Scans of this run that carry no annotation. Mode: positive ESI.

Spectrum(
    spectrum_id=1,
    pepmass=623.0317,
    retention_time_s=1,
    mz=[623.032, 540.005, 477.989, 558.017, 475.995, 393.971, 455.987, 415.971, 413.977, 541.009, 331.954, 289.943, 351.960, 478.987, 457.984, 373.965, 353.954, 559.017],
    intensity=[1000, 820, 327, 297, 195, 194, 169, 106, 105, 97, 90, 61, 61, 49, 45, 43, 43, 42]
)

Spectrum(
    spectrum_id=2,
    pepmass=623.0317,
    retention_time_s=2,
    mz=[623.032, 540.006, 477.988, 558.017, 393.972, 475.993, 455.986, 415.972, 413.977, 541.008, 331.954, 351.959, 289.945, 329.958, 457.984, 373.964],
    intensity=[1000, 824, 296, 266, 202, 168, 142, 108, 104, 101, 90, 64, 58, 39, 36, 36]
)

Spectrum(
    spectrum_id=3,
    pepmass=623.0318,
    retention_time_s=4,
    mz=[623.032, 540.006, 477.989, 558.016, 475.993, 393.970, 455.987, 413.977, 415.973, 541.009, 331.954, 289.944, 351.959, 457.984, 353.957, 559.018, 329.957, 333.950],
    intensity=[1000, 821, 315, 284, 196, 178, 161, 118, 106, 96, 77, 62, 59, 58, 40, 37, 36, 35]
)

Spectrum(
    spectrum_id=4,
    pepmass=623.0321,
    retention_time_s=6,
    mz=[623.031, 540.005, 477.989, 558.017, 475.993, 393.971, 455.988, 413.977, 415.972, 541.009, 331.953, 351.961, 289.943, 457.985, 353.956, 395.966, 478.986, 329.958],
    intensity=[1000, 828, 336, 246, 177, 162, 128, 122, 105, 105, 94, 66, 50, 47, 45, 38, 37, 37]
)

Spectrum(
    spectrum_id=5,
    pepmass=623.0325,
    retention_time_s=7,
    mz=[623.032, 540.006, 477.989, 558.016, 475.994, 393.970, 455.987, 415.972, 541.009, 413.977, 331.954, 351.962, 289.943, 457.982, 290.928, 559.019, 395.970, 478.986],
    intensity=[1000, 821, 310, 277, 176, 168, 144, 103, 103, 101, 92, 70, 56, 52, 40, 40, 37, 37]
)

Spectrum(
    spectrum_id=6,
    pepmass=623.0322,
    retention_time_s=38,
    mz=[623.033, 540.006, 477.989, 558.017, 475.993, 393.971, 455.987, 415.972, 413.975, 541.009, 331.954, 457.984, 351.959, 353.957, 289.944],
    intensity=[1000, 805, 289, 258, 156, 135, 134, 111, 110, 83, 83, 51, 43, 43, 39]
)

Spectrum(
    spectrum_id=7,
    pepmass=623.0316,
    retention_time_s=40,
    mz=[623.032, 540.005, 558.017, 477.990, 475.994, 393.970, 455.986, 541.009, 415.973, 413.978, 331.954, 351.960, 289.944, 478.991, 353.955],
    intensity=[1000, 722, 287, 269, 165, 154, 137, 97, 91, 85, 71, 69, 51, 50, 36]
)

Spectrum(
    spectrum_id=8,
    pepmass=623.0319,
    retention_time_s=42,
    mz=[623.032, 540.006, 477.990, 558.016, 393.971, 475.994, 455.987, 415.974, 541.008, 413.976, 331.954, 351.959, 353.958, 457.982, 289.945],
    intensity=[1000, 777, 286, 248, 185, 167, 130, 113, 99, 94, 84, 58, 51, 49, 47]
)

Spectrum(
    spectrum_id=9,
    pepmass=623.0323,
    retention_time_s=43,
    mz=[623.031, 540.005, 477.990, 558.017, 475.992, 393.970, 455.986, 415.973, 331.954, 541.009, 413.976, 351.962, 457.984, 289.945, 373.964, 329.960, 353.955, 290.930],
    intensity=[1000, 806, 313, 267, 195, 175, 153, 118, 100, 100, 93, 80, 62, 52, 42, 39, 38, 37]
)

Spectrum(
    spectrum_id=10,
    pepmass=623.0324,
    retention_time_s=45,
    mz=[623.032, 540.005, 477.990, 558.017, 393.971, 475.993, 455.988, 415.973, 413.976, 541.009, 331.954, 351.961, 457.981, 289.943, 478.990, 353.955, 287.947],
    intensity=[1000, 766, 287, 281, 175, 166, 143, 111, 109, 82, 81, 74, 45, 42, 40, 38, 34]
)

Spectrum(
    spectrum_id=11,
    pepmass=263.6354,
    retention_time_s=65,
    mz=[110.072, 227.115, 84.046, 86.097, 143.120, 166.062, 209.104, 244.167, 251.149, 228.116, 245.136, 141.067, 234.124],
    intensity=[1000, 306, 273, 96, 91, 87, 73, 71, 64, 60, 51, 45, 42]
)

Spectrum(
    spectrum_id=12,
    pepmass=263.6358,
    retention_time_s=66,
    mz=[110.072, 227.114, 84.046, 86.097, 143.118, 209.103, 156.075, 244.165, 166.060, 85.049, 228.116, 157.132, 70.068, 93.045, 234.121, 102.057, 111.076, 141.067],
    intensity=[1000, 388, 312, 166, 162, 136, 78, 69, 63, 56, 52, 48, 46, 45, 45, 44, 43, 43]
)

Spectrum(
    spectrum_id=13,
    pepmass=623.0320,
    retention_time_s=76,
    mz=[623.032, 540.006, 477.989, 558.017, 475.993, 393.970, 455.987, 413.978, 415.974, 331.954, 541.007, 351.960, 457.984, 289.944, 478.989, 373.965, 559.022, 395.966],
    intensity=[1000, 811, 323, 298, 188, 164, 161, 108, 100, 92, 89, 70, 55, 54, 42, 39, 39, 37]
)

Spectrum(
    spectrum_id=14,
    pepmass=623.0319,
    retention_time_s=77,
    mz=[623.032, 540.006, 477.990, 558.015, 393.970, 475.995, 455.985, 415.972, 413.976, 541.007, 331.954, 351.960, 289.943, 457.983, 478.991, 353.955, 559.018],
    intensity=[1000, 768, 318, 286, 173, 171, 136, 115, 112, 110, 81, 60, 52, 48, 40, 39, 38]
)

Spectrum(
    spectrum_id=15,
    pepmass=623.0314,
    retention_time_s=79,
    mz=[623.032, 540.005, 477.988, 558.017, 475.993, 393.970, 455.989, 413.976, 541.009, 331.955, 415.971, 351.960, 289.942, 457.983, 353.955, 478.990],
    intensity=[1000, 801, 301, 278, 169, 162, 131, 111, 105, 93, 89, 67, 52, 47, 40, 37]
)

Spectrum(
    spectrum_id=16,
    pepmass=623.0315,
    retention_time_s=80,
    mz=[623.032, 540.005, 477.989, 558.016, 393.970, 475.995, 455.988, 331.953, 415.973, 413.977, 541.008, 351.960, 457.984, 289.945, 478.990, 395.967, 269.936, 291.939],
    intensity=[1000, 889, 339, 275, 189, 188, 155, 122, 120, 116, 106, 75, 61, 54, 45, 42, 39, 37]
)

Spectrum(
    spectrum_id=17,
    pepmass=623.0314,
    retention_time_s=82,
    mz=[623.032, 540.006, 477.989, 558.015, 475.993, 393.970, 455.987, 415.972, 541.007, 413.977, 331.954, 351.960, 289.944, 457.982, 269.938, 333.949, 559.018],
    intensity=[1000, 793, 296, 271, 172, 151, 134, 114, 110, 107, 90, 77, 51, 47, 38, 38, 36]
)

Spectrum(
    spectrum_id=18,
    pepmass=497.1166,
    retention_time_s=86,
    mz=[136.062, 428.037, 348.069, 177.033, 437.154, 293.097, 130.049, 231.040, 184.097, 137.065, 261.124, 334.124, 341.093, 306.078, 231.094, 288.112, 260.119, 203.099],
    intensity=[1000, 317, 268, 205, 182, 114, 104, 81, 80, 72, 72, 68, 54, 48, 45, 43, 43, 42]
)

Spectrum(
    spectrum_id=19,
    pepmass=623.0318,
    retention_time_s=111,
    mz=[623.032, 540.006, 558.016, 477.990, 455.988, 393.970, 475.992, 413.978, 415.971, 541.008, 331.955, 351.959, 457.984, 289.942],
    intensity=[1000, 745, 314, 299, 179, 161, 157, 123, 115, 97, 82, 60, 51, 51]
)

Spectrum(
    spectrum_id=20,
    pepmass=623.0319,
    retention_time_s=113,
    mz=[623.032, 540.006, 477.990, 558.016, 475.995, 455.987, 393.971, 415.971, 413.977, 331.954, 541.008, 351.959, 329.957, 289.941, 457.984, 395.967, 333.950, 353.957],
    intensity=[1000, 796, 314, 294, 182, 171, 159, 110, 107, 102, 93, 66, 48, 46, 46, 43, 40, 39]
)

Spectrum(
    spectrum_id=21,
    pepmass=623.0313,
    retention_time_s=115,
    mz=[623.032, 540.006, 477.990, 558.016, 475.993, 455.988, 393.971, 413.977, 415.975, 541.008, 331.955, 351.960, 289.944, 457.983, 353.957, 333.949, 478.986, 269.938],
    intensity=[1000, 783, 320, 277, 175, 171, 157, 117, 111, 106, 92, 64, 61, 52, 42, 41, 40, 39]
)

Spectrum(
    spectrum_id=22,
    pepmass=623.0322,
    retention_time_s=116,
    mz=[623.032, 540.007, 477.989, 558.016, 393.971, 455.987, 475.993, 413.976, 541.009, 415.973, 331.956, 351.961, 457.983, 289.944, 291.939, 353.954, 478.991, 373.967],
    intensity=[1000, 839, 306, 249, 177, 172, 155, 107, 104, 103, 83, 78, 61, 55, 44, 42, 40, 38]
)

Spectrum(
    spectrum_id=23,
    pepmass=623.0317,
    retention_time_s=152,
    mz=[623.032, 540.006, 477.989, 558.016, 393.971, 475.992, 455.986, 541.009, 331.953, 415.972, 413.977, 351.960, 457.983, 289.942, 353.956, 291.939, 287.945, 395.966],
    intensity=[1000, 786, 319, 239, 187, 147, 135, 96, 94, 92, 84, 67, 46, 44, 41, 39, 38, 36]
)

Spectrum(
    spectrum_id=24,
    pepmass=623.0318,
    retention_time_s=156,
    mz=[623.032, 540.006, 558.015, 477.989, 393.971, 475.994, 455.989, 413.978, 415.973, 541.010, 331.954, 289.943, 351.959, 457.984, 353.956],
    intensity=[1000, 789, 257, 253, 159, 156, 128, 104, 102, 83, 79, 57, 52, 41, 36]
)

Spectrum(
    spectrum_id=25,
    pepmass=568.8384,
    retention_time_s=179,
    mz=[230.114, 468.245, 226.119, 339.203, 213.088, 231.117, 70.066, 129.103, 133.061, 469.248],
    intensity=[1000, 209, 177, 131, 115, 110, 76, 58, 55, 51]
)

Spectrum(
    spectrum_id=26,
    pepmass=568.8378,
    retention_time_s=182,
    mz=[230.114, 169.134, 468.245, 328.224, 226.118, 70.067, 231.112, 213.088, 186.124, 197.129, 338.136, 339.203, 409.209, 133.061, 469.245, 284.123, 229.157, 437.202],
    intensity=[1000, 238, 225, 176, 172, 165, 147, 143, 130, 127, 127, 114, 86, 80, 73, 73, 63, 60]
)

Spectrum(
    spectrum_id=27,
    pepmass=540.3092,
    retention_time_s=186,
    mz=[215.139, 200.140, 537.302, 183.113, 155.118, 216.143, 409.242, 228.135, 308.197, 86.097, 70.067, 201.139, 316.186, 391.233, 141.103, 310.156, 211.144, 426.271],
    intensity=[1000, 597, 137, 129, 128, 126, 119, 114, 101, 88, 85, 76, 68, 67, 56, 55, 53, 47]
)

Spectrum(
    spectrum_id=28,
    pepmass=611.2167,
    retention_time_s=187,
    mz=[317.103, 320.161, 183.150, 211.145, 326.208, 318.106, 321.164, 283.141, 380.194, 70.066, 195.113, 433.246, 116.071, 255.145, 184.153, 319.102, 493.279, 465.281],
    intensity=[1000, 539, 442, 341, 177, 153, 120, 118, 112, 103, 101, 100, 92, 74, 70, 66, 63, 59]
)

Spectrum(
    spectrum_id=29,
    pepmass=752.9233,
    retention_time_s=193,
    mz=[215.140, 653.362, 453.246, 340.162, 638.349, 229.155, 635.351, 226.120, 654.364, 316.187, 636.342, 425.249, 216.141, 537.301, 540.277, 344.182, 454.247, 522.267],
    intensity=[1000, 440, 377, 329, 266, 214, 174, 164, 149, 148, 127, 124, 113, 105, 103, 98, 91, 83]
)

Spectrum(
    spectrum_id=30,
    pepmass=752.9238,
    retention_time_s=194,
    mz=[215.140, 653.362, 453.245, 638.350, 340.164, 226.121, 636.340, 654.370, 216.143, 229.157, 316.189, 425.249, 635.351, 230.114, 454.245, 751.369, 244.130, 344.181],
    intensity=[1000, 417, 311, 292, 274, 178, 178, 166, 139, 132, 131, 114, 113, 112, 110, 107, 102, 101]
)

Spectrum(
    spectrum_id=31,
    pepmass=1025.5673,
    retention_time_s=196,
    mz=[827.430, 1025.567, 828.433, 781.461, 583.324, 782.464, 584.327, 455.266, 829.435, 342.182, 653.402, 373.172, 245.115, 783.468, 682.393, 472.291],
    intensity=[1000, 476, 453, 391, 334, 192, 122, 120, 116, 89, 73, 56, 56, 49, 43, 41]
)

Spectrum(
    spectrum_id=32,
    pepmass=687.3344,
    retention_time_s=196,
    mz=[229.155, 440.251, 217.082, 212.103, 534.217, 230.157, 288.119, 167.082, 441.257, 647.300, 189.087, 535.225, 70.066, 343.198, 309.144, 183.149],
    intensity=[1000, 219, 187, 182, 141, 141, 93, 71, 57, 54, 52, 51, 51, 46, 46, 40]
)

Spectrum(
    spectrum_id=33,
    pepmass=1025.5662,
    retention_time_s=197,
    mz=[827.430, 828.433, 1025.566, 781.461, 583.324, 782.464, 584.327, 829.434, 455.264, 342.181, 245.116, 653.401, 682.392, 472.291, 783.467, 373.172],
    intensity=[1000, 496, 469, 384, 369, 185, 133, 130, 121, 91, 75, 71, 67, 48, 48, 48]
)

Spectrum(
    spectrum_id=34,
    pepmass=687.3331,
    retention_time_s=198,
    mz=[229.155, 244.129, 685.371, 215.141, 230.114, 212.102, 70.066, 282.089, 587.820, 217.083, 230.157, 440.251, 385.244, 588.315, 534.222, 441.253, 155.082, 110.073],
    intensity=[1000, 288, 218, 187, 181, 164, 161, 157, 146, 142, 133, 119, 115, 113, 111, 101, 93, 86]
)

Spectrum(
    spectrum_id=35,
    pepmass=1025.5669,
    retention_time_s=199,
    mz=[827.430, 1025.567, 828.431, 583.323, 781.460, 682.391, 584.326, 782.464, 455.264, 829.435, 342.180, 683.392, 653.405, 555.333, 245.116, 486.273, 554.334, 585.334],
    intensity=[1000, 712, 505, 423, 382, 244, 170, 170, 137, 136, 116, 115, 102, 82, 79, 72, 67, 63]
)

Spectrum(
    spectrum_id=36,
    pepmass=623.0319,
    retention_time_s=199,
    mz=[623.031, 540.006, 477.990, 558.016, 475.993, 393.969, 455.986, 415.973, 413.977, 541.011, 331.954, 351.961, 559.021],
    intensity=[1000, 734, 312, 272, 156, 142, 140, 99, 95, 80, 76, 69, 40]
)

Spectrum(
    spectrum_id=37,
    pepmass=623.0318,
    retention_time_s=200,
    mz=[623.032, 540.005, 477.989, 558.017, 475.994, 393.970, 455.986, 413.975, 415.972, 331.953, 541.012, 351.959, 289.943, 457.984, 478.988, 353.955],
    intensity=[1000, 826, 321, 251, 165, 159, 149, 116, 107, 103, 100, 79, 52, 42, 37, 35]
)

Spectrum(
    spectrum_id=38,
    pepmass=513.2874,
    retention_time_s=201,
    mz=[245.115, 171.151, 342.181, 455.265, 120.082, 217.133, 229.155, 246.120, 472.289, 70.067, 227.103, 427.274, 199.148, 473.290, 456.272, 486.273, 86.098, 355.162],
    intensity=[1000, 359, 355, 311, 175, 163, 153, 150, 138, 122, 118, 110, 97, 79, 75, 70, 66, 64]
)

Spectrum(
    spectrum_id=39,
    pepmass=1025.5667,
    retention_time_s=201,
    mz=[827.430, 1025.569, 828.433, 781.458, 583.324, 782.464, 455.264, 682.388, 584.332, 342.184, 683.400, 829.431, 245.113, 653.403, 783.468, 554.334, 654.404, 472.289],
    intensity=[1000, 554, 450, 333, 307, 185, 183, 160, 154, 136, 129, 113, 100, 82, 70, 68, 64, 63]
)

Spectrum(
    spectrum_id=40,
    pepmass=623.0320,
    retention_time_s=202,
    mz=[623.032, 540.006, 477.988, 558.016, 475.994, 393.969, 455.987, 415.972, 413.976, 541.009, 331.954, 351.961, 457.981, 289.944, 353.957, 290.928, 395.965, 329.957],
    intensity=[1000, 853, 320, 263, 190, 177, 157, 128, 121, 92, 85, 67, 58, 58, 40, 39, 38, 36]
)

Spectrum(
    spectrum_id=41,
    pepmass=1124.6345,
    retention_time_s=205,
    mz=[926.499, 1124.635, 927.500, 781.461, 583.324, 782.464, 928.503, 584.327, 455.265, 342.181, 472.240, 653.402, 344.182, 682.392, 783.464, 454.231, 555.328, 654.402],
    intensity=[1000, 563, 524, 462, 391, 236, 153, 145, 119, 111, 102, 89, 86, 66, 59, 57, 48, 46]
)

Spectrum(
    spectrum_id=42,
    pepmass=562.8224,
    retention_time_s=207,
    mz=[344.182, 171.149, 227.103, 455.266, 199.108, 342.182, 230.115, 199.144, 70.066, 245.127, 472.294, 217.134, 244.131, 358.213, 229.154, 427.269, 229.118, 555.331],
    intensity=[1000, 983, 735, 611, 591, 556, 466, 462, 439, 362, 348, 261, 249, 247, 246, 246, 244, 234]
)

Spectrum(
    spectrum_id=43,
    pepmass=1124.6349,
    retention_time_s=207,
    mz=[926.498, 927.504, 1124.638, 781.462, 583.325, 782.466, 594.324, 455.266, 928.508, 584.328, 344.182, 342.180, 472.242, 653.403, 783.465, 682.385, 454.233, 929.509],
    intensity=[1000, 583, 563, 500, 387, 251, 178, 168, 151, 150, 142, 122, 106, 90, 71, 68, 49, 48]
)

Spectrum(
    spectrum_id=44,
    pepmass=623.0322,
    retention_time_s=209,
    mz=[623.031, 540.006, 477.989, 558.016, 393.971, 475.995, 455.987, 413.977, 415.972, 541.008, 331.953, 351.961, 289.941, 291.938, 457.984, 478.989, 559.020],
    intensity=[1000, 793, 314, 244, 182, 162, 159, 110, 95, 92, 75, 63, 49, 46, 45, 39, 37]
)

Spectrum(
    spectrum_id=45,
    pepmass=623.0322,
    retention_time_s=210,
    mz=[623.032, 540.005, 477.988, 558.017, 475.992, 393.970, 455.988, 541.009, 413.975, 415.972, 331.953, 351.960, 289.943, 478.990, 457.984, 353.955, 329.959, 373.963],
    intensity=[1000, 852, 318, 278, 167, 167, 128, 119, 103, 101, 91, 70, 49, 45, 44, 42, 40, 39]
)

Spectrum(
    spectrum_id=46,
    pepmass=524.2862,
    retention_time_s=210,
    mz=[215.139, 310.155, 169.077, 282.159, 181.098, 225.136, 411.204, 395.232, 130.066, 266.130, 155.060, 396.232, 311.157, 524.284, 197.072, 412.211, 283.165, 226.142],
    intensity=[1000, 978, 619, 609, 491, 370, 365, 350, 257, 256, 225, 212, 185, 125, 119, 112, 107, 103]
)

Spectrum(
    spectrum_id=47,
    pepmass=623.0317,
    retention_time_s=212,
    mz=[623.032, 540.006, 477.989, 558.016, 393.970, 475.992, 455.987, 415.973, 413.977, 331.954, 541.008, 351.960, 289.944, 457.983, 478.988, 395.965, 353.954, 309.951],
    intensity=[1000, 767, 340, 302, 197, 195, 149, 112, 111, 91, 86, 64, 57, 50, 44, 41, 41, 37]
)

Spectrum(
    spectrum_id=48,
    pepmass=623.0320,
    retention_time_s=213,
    mz=[623.033, 540.006, 477.989, 558.016, 475.993, 393.970, 455.988, 413.977, 415.973, 541.009, 331.956, 351.960, 289.944, 457.984, 353.955, 329.958, 287.949, 478.992],
    intensity=[1000, 823, 312, 280, 171, 142, 134, 117, 116, 111, 88, 73, 56, 49, 44, 42, 41, 36]
)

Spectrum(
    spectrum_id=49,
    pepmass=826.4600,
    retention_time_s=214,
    mz=[344.182, 583.321, 725.417, 244.128, 707.405, 296.195, 726.421, 227.103, 331.162, 626.357, 230.112, 345.183, 169.132, 455.259, 708.408, 584.321, 395.266, 245.132],
    intensity=[1000, 429, 409, 368, 287, 272, 260, 246, 237, 233, 187, 179, 169, 158, 149, 128, 127, 119]
)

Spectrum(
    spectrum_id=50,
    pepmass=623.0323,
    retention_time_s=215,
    mz=[623.032, 540.005, 477.990, 558.016, 475.993, 393.970, 455.987, 541.008, 413.978, 331.953, 415.971, 351.963, 457.983, 559.019, 289.943, 478.986],
    intensity=[1000, 787, 286, 264, 163, 144, 138, 111, 101, 78, 75, 66, 52, 42, 36, 35]
)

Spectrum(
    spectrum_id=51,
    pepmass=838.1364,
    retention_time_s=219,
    mz=[245.114, 583.326, 827.421, 453.248, 638.348, 828.431, 246.117, 455.268, 584.323, 326.211, 653.369, 229.154, 70.066, 244.127, 340.163, 226.120, 230.113, 472.291],
    intensity=[1000, 438, 167, 154, 146, 139, 127, 122, 119, 112, 106, 102, 96, 91, 88, 80, 76, 75]
)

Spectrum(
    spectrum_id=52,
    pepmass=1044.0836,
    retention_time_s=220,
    mz=[245.113, 583.323, 827.431, 828.433, 246.119, 455.266, 355.158, 373.167, 555.335, 584.329, 1032.624, 829.433, 308.199, 585.330, 472.302, 473.287, 866.453, 1033.623],
    intensity=[1000, 407, 340, 212, 108, 100, 99, 98, 90, 81, 70, 58, 53, 52, 43, 43, 40, 40]
)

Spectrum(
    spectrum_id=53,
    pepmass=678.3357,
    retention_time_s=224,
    mz=[325.141, 211.144, 353.136, 183.150, 326.209, 326.146, 258.064, 354.137, 116.072, 229.155, 212.149, 563.268, 450.186, 678.334, 213.158, 262.121],
    intensity=[1000, 558, 526, 450, 281, 253, 241, 170, 159, 116, 85, 72, 64, 49, 47, 40]
)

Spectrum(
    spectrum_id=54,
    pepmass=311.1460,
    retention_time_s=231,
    mz=[185.071, 213.066, 167.061, 186.074, 266.128, 195.057, 214.069],
    intensity=[1000, 286, 206, 119, 84, 81, 43]
)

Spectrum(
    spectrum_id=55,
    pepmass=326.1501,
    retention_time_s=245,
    mz=[185.071, 213.069, 167.061, 84.082, 280.148, 186.075, 214.067, 195.054, 268.122, 168.060, 194.070],
    intensity=[1000, 339, 131, 103, 93, 80, 71, 57, 50, 46, 43]
)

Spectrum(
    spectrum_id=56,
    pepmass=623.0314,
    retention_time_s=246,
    mz=[623.031, 540.006, 477.989, 558.015, 475.992, 393.970, 455.987, 415.972, 413.978, 331.954, 541.009, 351.960, 457.983, 289.944, 353.954, 329.958, 287.947, 373.966],
    intensity=[1000, 858, 323, 276, 189, 187, 156, 106, 105, 101, 99, 84, 64, 58, 51, 40, 39, 37]
)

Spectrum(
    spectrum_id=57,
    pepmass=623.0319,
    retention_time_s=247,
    mz=[623.032, 540.006, 477.989, 558.015, 475.994, 455.988, 393.969, 415.974, 541.009, 413.977, 331.953, 351.960, 353.956, 373.964, 289.944, 333.950],
    intensity=[1000, 727, 258, 233, 157, 142, 134, 97, 95, 89, 82, 59, 39, 35, 35, 34]
)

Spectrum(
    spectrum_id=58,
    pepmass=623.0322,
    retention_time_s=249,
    mz=[623.032, 540.006, 477.989, 558.016, 455.988, 393.970, 475.993, 413.976, 415.972, 541.009, 351.959, 331.953, 457.984, 289.944, 559.022, 287.948, 269.937, 329.960],
    intensity=[1000, 774, 308, 241, 172, 165, 160, 105, 101, 99, 68, 65, 62, 50, 41, 40, 35, 34]
)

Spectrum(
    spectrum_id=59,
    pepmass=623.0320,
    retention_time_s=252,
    mz=[623.032, 540.007, 477.990, 558.017, 393.971, 475.994, 455.989, 413.977, 415.972, 541.007, 331.953, 351.959, 457.983, 289.944, 353.956, 287.948, 269.937, 478.990],
    intensity=[1000, 813, 318, 283, 195, 168, 130, 130, 119, 102, 88, 61, 53, 48, 42, 37, 36, 35]
)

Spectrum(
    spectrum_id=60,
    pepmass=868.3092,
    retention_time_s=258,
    mz=[441.278, 442.280, 348.070, 136.063, 132.048, 339.212, 443.276, 349.072, 428.046, 159.058, 181.160],
    intensity=[1000, 378, 168, 128, 107, 97, 93, 77, 58, 57, 53]
)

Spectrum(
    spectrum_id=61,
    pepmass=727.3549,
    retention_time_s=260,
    mz=[374.162, 183.149, 402.158, 211.147, 326.208, 375.164, 116.072, 499.205, 307.080, 327.209, 403.160, 229.158],
    intensity=[1000, 512, 411, 358, 340, 293, 156, 130, 101, 96, 74, 49]
)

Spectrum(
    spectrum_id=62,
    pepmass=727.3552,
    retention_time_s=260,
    mz=[374.162, 183.149, 402.157, 211.144, 375.162, 326.208, 499.209, 403.155, 184.151, 307.082, 212.148, 229.157, 116.069, 308.086, 327.210],
    intensity=[1000, 440, 410, 383, 282, 146, 118, 111, 101, 88, 83, 79, 74, 65, 44]
)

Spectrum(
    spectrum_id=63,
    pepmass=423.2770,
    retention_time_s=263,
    mz=[283.227, 286.148, 423.279, 284.230, 252.232, 287.154, 121.100, 135.117, 285.137, 155.010, 278.220, 185.070, 79.054, 237.115],
    intensity=[1000, 356, 321, 180, 178, 95, 79, 60, 51, 49, 48, 46, 42, 42]
)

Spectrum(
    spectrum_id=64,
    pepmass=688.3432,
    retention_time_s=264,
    mz=[335.151, 183.149, 211.145, 363.147, 326.209, 336.153, 460.197, 268.069, 229.156, 116.073, 184.152, 327.209, 212.144, 364.148, 461.196, 280.165],
    intensity=[1000, 662, 648, 503, 323, 262, 198, 181, 132, 110, 104, 99, 87, 87, 58, 43]
)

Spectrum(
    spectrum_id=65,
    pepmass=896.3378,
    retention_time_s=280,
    mz=[469.310, 470.313, 348.071, 136.063, 367.245, 159.058, 261.129, 471.315, 896.336, 311.258, 349.073],
    intensity=[1000, 282, 273, 125, 116, 73, 67, 57, 56, 53, 52]
)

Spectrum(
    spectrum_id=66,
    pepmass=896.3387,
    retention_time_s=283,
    mz=[469.310, 348.072, 470.312, 136.063, 261.126, 367.239, 159.059, 896.348, 471.309, 349.075, 428.031],
    intensity=[1000, 393, 358, 160, 100, 83, 62, 55, 54, 41, 41]
)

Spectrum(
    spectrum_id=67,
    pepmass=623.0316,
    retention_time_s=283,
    mz=[623.032, 540.006, 558.016, 477.990, 475.993, 393.972, 455.986, 413.978, 331.954, 415.973, 541.010, 351.961, 289.943, 457.982, 395.969, 478.989, 287.947, 559.016],
    intensity=[1000, 867, 317, 316, 179, 174, 170, 127, 117, 115, 105, 69, 56, 54, 53, 50, 43, 42]
)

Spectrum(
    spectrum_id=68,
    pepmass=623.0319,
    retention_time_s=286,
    mz=[623.032, 540.005, 558.017, 477.990, 393.970, 475.994, 455.987, 415.974, 413.977, 541.008, 331.954, 351.959, 289.944, 457.985, 559.019, 353.955, 478.995, 291.939],
    intensity=[1000, 762, 263, 259, 165, 164, 146, 107, 103, 84, 73, 57, 51, 46, 42, 36, 34, 34]
)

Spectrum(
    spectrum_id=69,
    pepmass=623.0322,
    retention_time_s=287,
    mz=[623.032, 540.006, 477.988, 558.017, 475.993, 455.987, 393.971, 413.977, 415.972, 331.953, 541.010, 351.960, 457.982, 269.936, 289.942, 559.021, 373.966],
    intensity=[1000, 740, 247, 241, 160, 151, 141, 98, 91, 78, 75, 47, 37, 36, 36, 35, 35]
)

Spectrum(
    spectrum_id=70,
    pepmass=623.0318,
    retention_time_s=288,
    mz=[623.031, 540.006, 558.018, 477.989, 475.993, 393.970, 455.988, 415.973, 541.008, 413.976, 331.957, 351.961, 457.985, 289.944, 559.022],
    intensity=[1000, 717, 246, 245, 151, 146, 123, 121, 103, 93, 74, 59, 52, 48, 39]
)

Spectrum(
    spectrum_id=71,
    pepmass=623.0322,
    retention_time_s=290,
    mz=[623.033, 540.006, 477.989, 558.016, 475.993, 455.987, 393.971, 415.972, 413.977, 541.008, 331.955, 289.943, 351.961, 457.983, 353.956, 287.948, 478.985],
    intensity=[1000, 757, 302, 266, 158, 151, 149, 105, 103, 97, 84, 58, 56, 54, 38, 37, 35]
)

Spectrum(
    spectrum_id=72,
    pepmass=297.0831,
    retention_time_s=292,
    mz=[283.030, 267.000, 225.044, 268.000, 281.052, 285.024, 265.021, 284.032, 73.049, 248.990, 266.017, 227.040, 91.055, 227.020, 207.031, 228.997, 268.990],
    intensity=[1000, 675, 400, 243, 240, 228, 168, 163, 134, 97, 89, 88, 87, 74, 64, 61, 59]
)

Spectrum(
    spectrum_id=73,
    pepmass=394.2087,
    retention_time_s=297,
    mz=[376.259, 190.125, 259.194, 258.186, 377.264, 162.003, 136.973, 244.171, 191.129, 120.012, 302.182, 260.200, 90.968, 92.983, 147.106, 97.104, 292.202, 146.100],
    intensity=[1000, 518, 430, 349, 296, 272, 260, 248, 247, 231, 188, 167, 146, 137, 135, 132, 131, 126]
)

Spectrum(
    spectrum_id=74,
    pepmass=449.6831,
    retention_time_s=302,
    mz=[313.273, 311.258, 261.128, 136.062, 282.280, 155.012, 159.058],
    intensity=[1000, 282, 268, 135, 98, 66, 52]
)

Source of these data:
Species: Escherichia coli
Acquired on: impact HD
Extract: methanol-water (4:1)
Data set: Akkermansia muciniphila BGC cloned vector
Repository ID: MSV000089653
